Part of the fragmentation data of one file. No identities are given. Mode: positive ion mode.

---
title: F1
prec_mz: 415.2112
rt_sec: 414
peakList:
  81.034: 100
  107.086: 79

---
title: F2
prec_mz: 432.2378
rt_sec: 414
peakList:
  107.086: 52
  215.039: 100

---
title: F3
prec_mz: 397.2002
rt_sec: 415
peakList:
  67.055: 55
  81.034: 44
  111.045: 100

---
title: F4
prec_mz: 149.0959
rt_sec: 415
peakList:
  86.350: 100

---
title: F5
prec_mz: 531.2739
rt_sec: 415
peakList:
  94.887: 94
  174.092: 100

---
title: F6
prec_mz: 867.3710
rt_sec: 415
peakList:
  207.532: 55
  217.908: 100
  273.701: 57

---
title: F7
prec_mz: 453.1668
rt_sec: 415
peakList:
  79.525: 70
  147.117: 85
  220.094: 100

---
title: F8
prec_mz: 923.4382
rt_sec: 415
peakList:
  119.317: 86
  354.183: 100

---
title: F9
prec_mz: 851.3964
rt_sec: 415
peakList:
  123.314: 83
  221.850: 100

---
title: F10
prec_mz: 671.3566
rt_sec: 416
peakList:
  53.586: 100

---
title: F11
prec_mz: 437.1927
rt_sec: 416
peakList:
  217.466: 34
  303.120: 100

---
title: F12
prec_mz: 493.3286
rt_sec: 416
peakList:
  86.496: 86
  192.208: 100

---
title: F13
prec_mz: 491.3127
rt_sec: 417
peakList:
  136.515: 17
  191.722: 18
  215.031: 100

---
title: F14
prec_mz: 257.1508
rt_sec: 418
peakList:
  153.652: 87
  239.181: 100

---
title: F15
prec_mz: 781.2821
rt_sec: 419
peakList:
  106.695: 100

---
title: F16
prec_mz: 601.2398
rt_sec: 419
peakList:
  68.107: 48
  219.824: 100

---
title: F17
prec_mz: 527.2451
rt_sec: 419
peakList:
  194.177: 100
  263.325: 100

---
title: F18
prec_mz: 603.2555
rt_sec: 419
peakList:
  59.059: 33
  84.405: 30
  128.269: 34
  130.833: 27
  162.710: 28
  259.167: 100

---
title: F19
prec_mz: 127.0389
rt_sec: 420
peakList:
  57.209: 100

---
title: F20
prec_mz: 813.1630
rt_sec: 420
peakList:
  114.702: 76
  180.811: 100

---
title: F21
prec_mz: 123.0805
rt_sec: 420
peakList:
  58.906: 93
  66.934: 86
  67.940: 100
  109.848: 84

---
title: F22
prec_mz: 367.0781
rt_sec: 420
peakList:
  237.913: 100

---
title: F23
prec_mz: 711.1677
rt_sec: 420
peakList:
  216.556: 100

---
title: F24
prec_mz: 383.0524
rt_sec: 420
peakList:
  106.385: 100

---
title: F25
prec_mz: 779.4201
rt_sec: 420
peakList:
  73.189: 100

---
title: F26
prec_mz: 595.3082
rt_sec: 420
peakList:
  203.053: 39
  287.055: 100
  325.071: 67
  457.111: 59
  509.308: 61

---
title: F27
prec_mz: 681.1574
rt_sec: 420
peakList:
  164.178: 100

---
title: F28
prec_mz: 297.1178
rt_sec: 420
peakList:
  158.973: 5
  233.066: 17
  267.031: 9
  269.087: 100

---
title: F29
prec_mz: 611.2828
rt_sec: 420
peakList:
  102.969: 90
  111.044: 100

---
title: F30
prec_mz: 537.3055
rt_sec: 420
peakList:
  64.544: 57
  93.070: 67
  215.014: 100

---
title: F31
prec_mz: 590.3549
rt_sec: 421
peakList:
  170.665: 27
  216.464: 100

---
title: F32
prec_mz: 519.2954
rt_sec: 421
peakList:
  67.055: 40
  81.034: 40
  93.070: 78
  119.085: 100
  131.086: 39
  135.117: 55
  197.133: 25

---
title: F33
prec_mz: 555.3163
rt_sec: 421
peakList:
  81.070: 100
  181.343: 46
  276.804: 49

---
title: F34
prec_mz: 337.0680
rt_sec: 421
peakList:
  88.603: 85
  138.537: 96
  191.410: 100

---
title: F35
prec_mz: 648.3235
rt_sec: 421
peakList:
  62.073: 81
  186.597: 100

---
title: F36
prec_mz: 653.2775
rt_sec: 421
peakList:
  166.508: 100

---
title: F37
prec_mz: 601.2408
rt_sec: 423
peakList:
  222.440: 100

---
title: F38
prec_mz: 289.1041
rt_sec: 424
peakList:
  62.942: 8
  69.070: 87
  91.055: 40
  105.070: 89
  119.086: 88
  145.101: 30
  173.132: 43
  187.148: 61
  191.179: 27
  219.175: 10
  257.151: 59
  271.242: 100

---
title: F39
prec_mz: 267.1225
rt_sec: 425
peakList:
  57.070: 45
  71.086: 97
  79.055: 73
  121.101: 42
  151.039: 100
  200.969: 46
  218.980: 65

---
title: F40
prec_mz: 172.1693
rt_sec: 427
peakList:
  74.061: 12
  88.076: 42
  172.170: 100

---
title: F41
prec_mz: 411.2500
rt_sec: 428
peakList:
  63.233: 37
  132.245: 37
  163.038: 47
  215.175: 100

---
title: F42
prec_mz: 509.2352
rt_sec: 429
peakList:
  67.055: 11
  167.031: 10
  203.052: 33
  245.063: 100
  275.161: 22
  423.235: 62

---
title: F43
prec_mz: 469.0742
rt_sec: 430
peakList:
  81.070: 57
  119.085: 51
  199.022: 100
  271.060: 78

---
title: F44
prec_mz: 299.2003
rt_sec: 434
peakList:
  64.409: 28
  73.047: 45
  268.998: 35
  285.028: 100

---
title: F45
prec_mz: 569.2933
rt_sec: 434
peakList:
  211.969: 6
  363.090: 100

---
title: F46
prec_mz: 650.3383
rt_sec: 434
peakList:
  139.379: 85
  212.143: 100

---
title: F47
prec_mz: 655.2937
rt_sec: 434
peakList:
  107.391: 100

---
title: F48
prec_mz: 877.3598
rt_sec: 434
peakList:
  69.749: 100
  105.677: 71
  117.733: 70

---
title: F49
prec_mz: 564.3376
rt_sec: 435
peakList:
  68.590: 23
  69.034: 35
  121.102: 86
  271.060: 100

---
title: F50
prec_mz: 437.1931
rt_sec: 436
peakList:
  64.841: 85
  125.841: 100

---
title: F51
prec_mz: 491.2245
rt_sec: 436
peakList:
  216.543: 33
  245.065: 45
  287.038: 100
